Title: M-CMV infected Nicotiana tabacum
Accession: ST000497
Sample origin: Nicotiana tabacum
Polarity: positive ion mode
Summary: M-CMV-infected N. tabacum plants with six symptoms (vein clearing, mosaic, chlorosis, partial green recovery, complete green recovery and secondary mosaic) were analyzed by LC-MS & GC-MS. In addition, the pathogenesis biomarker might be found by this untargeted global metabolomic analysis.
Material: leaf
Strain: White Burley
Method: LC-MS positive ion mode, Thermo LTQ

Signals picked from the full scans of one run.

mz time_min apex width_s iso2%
450.3 1.90 2.1e4 4 -
521.5 1.90 1.9e4 3 -
256.2 1.90 1.9e4 3 -
435.1 1.90 1.7e4 3 -
446.3 1.90 1.7e4 2 -
436.1 1.90 1.5e4 3 -
562.9 1.90 1.4e4 2 -
194.1 1.90 4.5e4 3 -
342.2 1.90 3.1e4 2 -
485.6 1.90 3.0e4 2 -
262.2 1.90 1.6e4 2 -
390.4 1.90 1.4e4 3 -
255.4 1.90 1.4e4 3 -
338.1 1.91 4.7e4 1 -
247.1 1.91 3.5e4 2 -
170.2 1.91 3.5e4 3 -
245.1 1.91 2.4e4 2 -
193.1 1.91 2.0e4 2 -
340.2 1.91 1.8e4 3 -
441.1 1.91 1.6e4 2 -
341.4 1.91 1.3e4 4 -
337.1 1.92 2.8e4 2 -
335.9 1.92 2.3e4 2 -
352.2 1.92 1.6e4 3 -
311.0 1.92 1.5e4 4 -
462.2 1.92 1.4e4 2 -
444.0 1.92 5.3e4 2 -
297.0 1.92 3.1e4 3 -
249.0 1.92 2.9e4 3 -
353.1 1.92 2.3e4 2 -
430.1 1.92 1.8e4 2 -
239.1 1.92 1.6e4 3 -
162.1 1.93 3.4e4 6 -
392.2 1.93 2.1e4 2 -
250.1 1.93 2.0e4 5 -
432.2 1.93 1.6e4 2 -
265.2 1.93 1.5e4 2 -
555.9 1.93 1.5e4 3 -
284.1 1.94 6.0e4 3 -
298.1 1.94 3.5e4 3 -
289.2 1.94 2.3e4 4 -
286.5 1.94 1.9e4 3 -
645.6 1.94 1.8e4 3 -
354.2 1.94 1.8e4 3 -
100.0 1.94 6.8e4 2 -
115.3 1.94 3.0e4 4 -
295.2 1.94 2.0e4 8 -
139.1 1.94 1.7e4 5 -
295.8 1.95 4.6e4 4 -
283.4 1.95 2.2e4 4 -
224.1 1.95 2.1e4 4 -
144.1 1.95 2.0e4 44 -
131.1 1.95 1.9e4 3 -
101.0 1.96 3.1e4 42 -
324.1 1.96 2.5e4 3 -
212.1 1.96 2.5e4 3 -
597.6 1.96 2.2e4 1 -
325.1 1.96 2.1e4 3 -
282.1 1.96 1.6e4 3 -
86.1 1.96 1.4e4 11 -
126.1 1.96 1.4e4 3 -
659.6 1.97 6.8e4 2 13
280.1 1.97 6.6e4 21 -
270.1 1.97 6.1e4 2 -
219.2 1.97 5.2e4 2 -
246.0 1.97 4.8e4 3 -
237.1 1.97 3.0e4 3 -
275.2 1.97 1.8e4 5 -
290.2 1.97 1.5e4 4 -
222.2 1.97 1.5e4 3 -
465.5 1.97 1.5e4 4 -
261.2 1.97 1.4e4 3 -
374.3 1.97 6.2e4 2 -
361.2 1.97 4.3e4 1 -
386.1 1.97 2.3e4 2 -
228.1 1.97 2.2e4 5 -
207.1 1.97 1.7e4 9 -
138.0 1.98 3.7e4 2 -
241.3 1.98 2.0e4 4 -
105.0 1.99 4.2e4 3 -
260.2 1.99 2.1e4 2 -
309.0 1.99 2.0e4 4 -
408.1 1.99 1.9e4 3 -
256.1 1.99 1.8e4 10 -
324.3 1.99 1.7e4 3 -
312.1 1.99 1.4e4 2 -
223.0 1.99 2.6e4 5 -
266.2 1.99 2.4e4 5 -
206.1 2.00 5.3e4 5 -
236.3 2.00 2.1e4 3 -
334.2 2.00 1.4e4 2 -
257.1 2.01 2.0e4 3 -
399.5 2.01 2.0e4 3 -
385.1 2.01 1.7e4 2 -
324.0 2.01 1.7e4 4 -
627.6 2.02 6.3e4 2 16
182.1 2.02 6.3e4 3 -
485.9 2.02 1.8e4 3 -
465.5 2.02 1.5e4 3 -
353.3 2.02 3.8e4 2 -
221.3 2.02 2.9e4 2 -
440.9 2.02 1.8e4 11 -
347.4 2.03 4.9e4 2 -
309.2 2.03 2.3e4 2 -
282.2 2.03 1.3e4 3 -
203.0 2.04 4.4e4 3 -
162.1 2.04 3.2e4 8 -
217.2 2.04 2.5e4 3 -
449.3 2.05 3.6e4 2 -
150.1 2.05 2.4e4 42 -
179.1 2.06 2.4e4 6 -
268.2 2.06 2.1e4 3 -
233.2 2.06 1.6e4 4 -
248.1 2.06 1.5e4 8 -
188.1 2.07 3.7e4 2 -
175.1 2.07 3.3e4 2 -
189.1 2.07 2.9e4 2 -
306.3 2.07 2.0e4 3 -
335.2 2.07 1.5e4 2 -
659.7 2.07 1.4e4 3 -
158.1 2.07 2.3e4 6 -
218.1 2.08 6.1e4 2 -
346.2 2.08 3.6e4 2 -
140.1 2.08 1.4e4 2 -
409.3 2.08 1.4e4 9 -
261.2 2.09 1.9e4 2 -
340.4 2.09 1.9e4 2 -
193.1 2.09 1.7e4 2 -
341.1 2.09 4.9e4 2 -
462.1 2.09 2.7e4 2 -
319.2 2.09 2.5e4 4 -
310.1 2.09 2.2e4 4 -
307.2 2.09 2.2e4 2 -
234.1 2.10 6.8e4 2 -
238.0 2.10 2.5e4 2 -
293.5 2.10 2.4e4 4 -
460.5 2.10 2.0e4 2 -
355.2 2.10 1.6e4 2 -
385.1 2.12 4.7e4 3 -
257.1 2.12 4.0e4 3 -
384.1 2.12 3.4e4 3 -
214.2 2.12 2.6e4 4 -
296.0 2.13 7.2e4 2 -
294.7 2.13 1.6e4 4 -
282.1 2.13 1.5e4 3 -
180.1 2.13 5.4e4 16 -
201.0 2.13 3.0e4 9 -
249.1 2.13 1.5e4 4 -
332.2 2.14 5.5e4 2 -
166.1 2.14 5.2e4 2 -
337.3 2.14 1.6e4 2 -
382.0 2.14 1.5e4 1 -
227.1 2.14 1.3e4 5 -
212.0 2.15 6.5e4 2 -
213.0 2.15 2.6e4 6 -
359.2 2.15 2.4e4 2 -
235.1 2.15 2.3e4 3 -
342.1 2.15 1.8e4 2 -
364.2 2.15 1.5e4 2 -
230.1 2.15 4.1e4 3 -
228.2 2.15 3.9e4 2 -
247.1 2.15 2.4e4 3 -
284.1 2.15 2.4e4 3 -
370.1 2.15 1.6e4 2 -
246.0 2.16 3.0e4 4 -
386.2 2.16 1.6e4 2 -
155.1 2.16 1.4e4 6 -
157.1 2.17 2.2e4 17 -
208.1 2.18 2.6e4 3 -
173.1 2.18 2.3e4 5 -
253.1 2.18 1.9e4 2 -
322.6 2.19 2.3e4 5 -
486.2 2.20 2.3e4 2 -
487.1 2.20 1.3e4 3 -
146.1 2.20 3.1e4 5 -
324.1 2.20 2.3e4 4 -
245.4 2.20 1.6e4 3 -
191.1 2.20 1.4e4 5 -
401.8 2.20 1.3e4 1 -
599.5 2.22 4.1e4 2 -
177.1 2.22 4.0e4 2 -
423.5 2.22 3.0e4 2 -
390.7 2.22 2.1e4 2 -
231.2 2.22 2.0e4 5 -
264.0 2.22 1.5e4 6 -
322.2 2.22 1.4e4 4 -
255.1 2.22 1.4e4 2 -
258.1 2.22 1.3e4 8 -
206.1 2.23 4.6e4 2 -
246.1 2.23 2.7e4 3 -
483.4 2.23 2.3e4 2 -
361.4 2.23 1.9e4 2 -
307.3 2.23 5.4e4 3 -
303.4 2.23 2.8e4 2 -
351.4 2.23 1.9e4 3 -
483.2 2.23 1.8e4 3 25
244.2 2.23 1.8e4 4 -
330.3 2.23 1.6e4 3 -
286.3 2.23 1.6e4 3 -
325.0 2.23 1.5e4 9 -
